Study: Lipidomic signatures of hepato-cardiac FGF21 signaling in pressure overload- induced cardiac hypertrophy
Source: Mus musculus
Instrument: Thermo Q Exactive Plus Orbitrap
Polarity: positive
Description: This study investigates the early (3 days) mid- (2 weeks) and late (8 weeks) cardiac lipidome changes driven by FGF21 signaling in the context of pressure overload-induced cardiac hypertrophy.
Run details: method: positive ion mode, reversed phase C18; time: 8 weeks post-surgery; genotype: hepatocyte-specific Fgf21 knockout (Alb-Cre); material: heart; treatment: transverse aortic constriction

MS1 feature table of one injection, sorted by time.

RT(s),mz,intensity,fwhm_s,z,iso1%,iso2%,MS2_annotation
140,484.3852,2.1e6,7,-,-,-,
140,748.5434,2.1e6,7,-,-,-,
140,440.3589,1.7e6,7,-,-,-,
140,340.3939,1.7e6,11,-,-,-,
140,275.2120,1.6e6,7,-,-,-,
148,264.2181,1.7e6,25,-,-,-,
156,264.2180,1.5e6,7,-,-,-,
167,186.1239,3.6e6,11,-,-,-,
167,235.1918,2.6e6,62,-,-,-,
167,264.2182,2.1e6,49,-,-,-,
167,221.1762,2.1e6,224,-,-,-,C12H21N4+
167,230.1501,1.8e6,10,-,-,-,
167,258.1813,1.4e6,84,-,-,-,
167,201.1235,1.3e6,58,-,-,-,
167,236.1867,1.1e6,224,-,-,-,
182,468.4414,1.7e7,8,-,-,-,
193,723.5889,8.1e6,6,-,-,-,
197,368.4251,5.6e6,15,1,22,-,C25H54N+
212,338.3417,3.9e6,8,-,-,-,FA 22:1 amide; C22H43NO [M+H]+
218,264.2181,2.0e6,15,-,-,-,
236,235.1918,2.6e6,18,1,14,-,
251,235.1918,2.4e6,9,-,-,-,
253,828.5551,7.0e6,7,1,54,-,PC 40:9; C48H78NO8P [M+H]+
255,422.3995,1.3e7,7,-,-,-,
264,786.5080,7.5e6,8,1,52,-,PE 40:9; C45H72NO8P [M+H]+
266,878.5707,8.4e6,8,1,61,17,PC 44:12; C52H80NO8P [M+H]+
266,754.5391,1.3e6,10,-,-,-,
268,804.5549,4.5e6,9,1,49,-,PC 38:7; C46H78NO8P [M+H]+
272,235.1918,2.5e6,23,-,-,-,
274,778.5392,1.2e7,7,1,45,-,PC 36:6; C44H76NO8P [M+H]+
279,780.5551,1.0e7,8,1,44,11,
281,854.5706,1.0e7,10,1,56,-,PC 42:10; C50H80NO8P [M+H]+
281,701.5602,5.6e6,8,1,40,-,SM 34:2;O2; C39H77N2O6P [M+H]+
281,264.2182,2.1e6,64,-,-,-,
287,804.5550,1.8e7,13,1,51,12,PC 38:7; C46H78NO8P [M+H]+
289,880.5865,2.2e6,7,1,61,-,PC 44:11; C52H82NO8P [M+H]+
292,754.5388,1.1e6,9,-,-,-,
296,830.5652,6.9e8,8,1,45,12,
296,184.0735,1.2e7,8,-,-,-,
298,762.5080,1.4e7,8,1,46,-,PE 38:7; C43H72NO8P [M+H]+
298,812.5246,4.1e6,8,-,-,-,PE 42:10; C47H74NO8P [M+H]+
298,852.5516,2.6e6,14,1,55,-,
302,730.5390,4.6e6,10,1,42,-,PC 32:2; C40H76NO8P [M+H]+
308,689.5601,3.7e6,7,1,43,-,
309,792.5548,1.7e7,9,1,46,14,C45H79NO8P+
313,937.6288,1.2e6,8,-,-,-,
313,623.5041,1.2e6,8,-,-,-,
315,788.5233,1.7e8,8,1,50,13,
315,756.5549,1.1e7,23,1,45,11,PC 34:3; C42H78NO8P [M+H]+
315,903.6233,2.4e6,8,1,59,-,
315,810.5052,1.6e6,10,1,53,-,
317,806.5699,8.0e7,8,1,48,13,PC 38:6; C46H80NO8P [M+H]+
317,856.5860,5.2e6,8,1,55,-,PC 42:9; C50H82NO8P [M+H]+
319,780.5552,1.6e7,10,1,47,13,PC 36:5; C44H78NO8P [M+H]+
319,790.5751,1.2e6,11,-,-,-,
321,197.1287,2.3e6,30,-,-,-,
323,832.5861,1.0e7,11,1,53,14,PC 40:7; C48H82NO8P [M+H]+
323,818.5705,6.8e6,13,1,49,13,C47H81NO8P+
323,719.5703,1.6e6,7,-,-,-,
326,575.5042,5.0e6,9,1,39,-,C37H68O5 [M+H-H2O]+
326,862.6180,2.6e6,9,1,47,-,
326,806.5913,1.4e6,8,-,-,-,
328,750.5080,1.8e6,8,-,-,-,PE 37:6; C42H72NO8P [M+H]+
330,782.5706,6.4e7,10,1,48,13,
330,814.5757,2.8e6,10,1,58,-,
330,264.2182,2.1e6,32,-,-,-,
330,804.5531,1.7e6,12,1,52,-,
332,768.5551,2.2e6,10,1,46,-,
332,208.1334,1.3e6,47,-,-,-,
334,208.1446,1.9e6,47,-,-,-,
336,814.5396,3.8e6,9,-,-,-,C47H77NO8P+
338,764.5237,7.4e6,9,1,49,-,
338,738.5077,1.2e6,7,-,-,-,
340,235.1918,2.4e6,47,-,-,-,
341,790.5397,6.7e6,9,1,42,-,
341,776.5237,3.8e6,11,1,44,-,
341,186.1239,1.4e6,49,-,-,-,
341,177.1237,1.4e6,45,-,-,-,
341,816.5907,1.1e6,9,-,-,-,
345,744.5547,3.9e6,10,1,42,-,C41H79NO8P+
347,794.5709,2.9e6,10,1,49,-,
347,829.5553,1.6e6,21,-,-,-,
349,703.5764,1.2e8,10,1,41,9,
351,806.5652,2.7e9,10,1,48,11,
351,184.0734,4.3e7,10,1,6,-,
351,651.5353,3.2e6,10,1,38,-,
351,201.7664,1.6e6,8,-,-,-,
353,740.5232,3.8e6,12,1,51,-,
353,369.3514,3.1e6,12,1,26,-,C27H45+
353,790.5770,1.6e6,12,1,45,-,PC O-38:7; C46H80NO7P [M+H]+
355,772.5289,2.5e7,8,1,47,13,C45H75NO7P+
358,706.5392,1.2e7,11,1,47,10,PC 30:0; C38H76NO8P [M+H]+
358,828.5508,2.2e6,27,-,-,-,
360,450.4306,4.7e6,9,-,-,-,
362,832.5846,1.5e8,11,1,51,13,PC 40:7; C48H82NO8P [M+H]+
362,770.5708,2.3e6,15,1,46,-,C43H81NO8P+
362,854.5670,1.3e6,8,-,-,-,
366,729.5916,8.9e6,12,1,45,11,SM 36:2;O2; C41H81N2O6P [M+H]+
368,951.6447,3.4e6,10,1,53,-,
368,202.1439,1.6e6,12,-,-,-,
370,836.5446,3.3e7,10,1,49,13,PS 40:6; C46H78NO10P [M+H]+
370,264.2181,1.9e6,33,-,-,-,
370,734.5135,1.9e6,8,-,-,-,
370,176.1284,1.1e6,107,-,-,-,
372,732.5552,2.6e7,12,1,43,10,
372,766.5749,2.9e6,12,1,48,-,C44H81NO7P+
372,651.5356,1.4e6,22,1,50,-,
376,764.5233,6.7e8,10,1,46,12,
376,627.5357,5.1e7,8,1,43,9,
376,904.5915,1.1e7,8,1,43,16,
376,887.5649,8.8e6,8,1,59,13,
376,858.6011,7.3e6,8,1,49,-,PC 42:8; C50H84NO8P [M+H]+
376,623.5041,7.1e6,10,1,49,-,
376,879.6230,6.1e6,12,1,55,17,
376,946.6387,3.2e6,10,1,53,-,
376,1002.6644,2.9e6,10,1,56,-,
378,782.5678,1.0e9,8,1,50,13,
378,184.0735,2.5e7,27,1,5,-,
382,722.5131,3.0e6,10,1,53,-,
382,748.5289,2.7e6,10,-,-,-,
386,790.5386,3.2e8,10,1,47,12,
386,808.5842,2.7e8,12,1,50,13,
386,742.5763,1.5e6,10,-,-,-,
386,774.5450,1.2e6,8,-,-,-,
388,705.5920,1.8e7,10,1,41,9,SM 34:0;O2; C39H81N2O6P [M+H]+
388,820.5851,1.2e7,10,1,50,15,C47H83NO8P+
388,905.6392,3.8e6,10,1,61,-,
388,649.5200,3.5e6,10,1,50,-,
390,603.5356,1.0e7,8,1,41,-,C39H71O4+
390,863.5661,1.5e6,8,-,-,-,
393,758.5683,5.7e8,11,1,42,11,PC 34:2; C42H80NO8P [M+H]+
393,790.5739,2.2e8,11,1,54,14,PC O-38:7; C46H80NO7P [M+H]+
393,577.5201,2.5e7,11,1,38,8,C37H69O4+
393,834.6020,7.8e6,11,1,54,12,PC 40:6; C48H84NO8P [M+H]+
393,766.5599,4.1e6,11,1,40,-,
393,864.6335,2.5e6,11,1,55,-,
393,749.5344,2.1e6,11,1,45,-,
395,812.5438,2.7e6,15,1,47,-,
395,780.5526,1.8e6,13,1,42,-,
399,724.5285,1.6e6,10,-,-,-,
401,816.5564,3.4e6,10,1,43,-,
403,717.5919,1.3e7,10,1,43,-,SM 35:1;O2; C40H81N2O6P [M+H]+
405,784.5860,1.8e8,11,1,47,12,
405,820.5858,6.1e7,10,1,50,12,C47H83NO8P+
405,740.5242,4.5e7,10,1,44,11,PE 36:4; C41H74NO8P [M+H]+
405,816.5913,2.0e7,11,1,52,15,PC O-40:8; C48H82NO7P [M+H]+
405,651.5356,3.0e6,9,1,43,-,
405,965.6603,2.6e6,11,1,53,-,
405,867.5869,1.7e6,9,1,61,-,
405,855.6233,1.5e6,8,-,-,-,
405,850.5606,1.3e6,11,-,-,-,
405,909.6344,1.1e6,11,1,60,-,
409,202.1440,1.7e6,23,-,-,-,
410,846.6021,1.2e6,13,1,53,-,
412,720.5551,5.2e6,11,1,42,-,PC 31:0; C39H78NO8P [M+H]+
414,792.5911,6.1e7,13,1,51,14,PC O-38:6; C46H82NO7P [M+H]+
414,766.5398,3.8e7,11,1,47,11,
414,778.5398,2.9e6,11,-,-,-,PE 39:6; C44H76NO8P [M+H]+
416,881.6400,1.4e6,9,-,-,-,
418,629.5513,1.4e6,8,-,-,-,
420,792.5565,4.1e6,10,1,52,-,C45H79NO8P+
422,808.5864,3.8e7,13,1,50,11,
422,716.5242,2.2e7,10,1,40,9,PE 34:2; C39H74NO8P [M+H]+
422,818.6071,9.5e6,11,1,51,14,PC O-40:7; C48H84NO7P [M+H]+
422,252.2182,4.1e6,103,-,-,-,
422,263.2230,4.1e6,107,-,-,-,
422,266.2339,2.0e6,80,-,-,-,
422,196.1447,2.0e6,44,-,-,-,C10H18N3O+
422,743.6085,1.2e6,10,-,-,-,
424,748.5293,3.4e8,9,1,49,12,
424,1496.0497,4.2e6,9,1,93,-,
424,863.6287,4.2e6,11,1,55,-,
424,214.1552,2.0e6,61,-,-,-,
424,250.2025,2.0e6,103,-,-,-,
424,364.2611,1.8e6,9,-,-,-,
424,770.5107,1.8e6,15,1,43,-,
426,766.5755,3.1e7,11,1,47,11,C44H81NO7P+
426,228.1708,1.0e7,65,-,-,-,
426,242.1863,5.2e6,105,-,-,-,
426,746.5717,4.0e6,17,1,44,-,
426,603.5357,2.9e6,13,1,34,-,
426,607.5096,2.2e6,9,1,40,-,
426,266.2842,1.7e6,9,-,-,-,
426,385.2739,1.5e6,11,-,-,-,
428,306.2288,1.9e6,103,-,-,-,
428,304.2496,1.6e6,82,-,-,-,
431,778.5397,3.1e7,9,1,47,13,PE 39:6; C44H76NO8P [M+H]+
431,241.2022,4.5e6,105,-,-,-,
431,235.1918,2.7e6,11,-,-,-,
433,742.5400,1.3e7,10,1,45,10,PE 36:3; C41H76NO8P [M+H]+
433,241.1911,5.0e6,78,-,-,-,
433,264.2183,2.3e6,72,-,-,-,
435,796.5863,1.5e7,12,1,46,13,C45H83NO8P+
435,810.6022,4.0e6,19,-,-,-,
435,260.2122,3.0e6,105,-,-,-,C16H26N3+
435,262.1914,2.6e6,80,-,-,-,
435,273.2074,1.7e6,80,-,-,-,
435,212.1758,1.6e6,80,-,-,-,
435,293.2223,1.2e6,105,-,-,-,
437,774.5447,1.2e8,10,1,48,12,
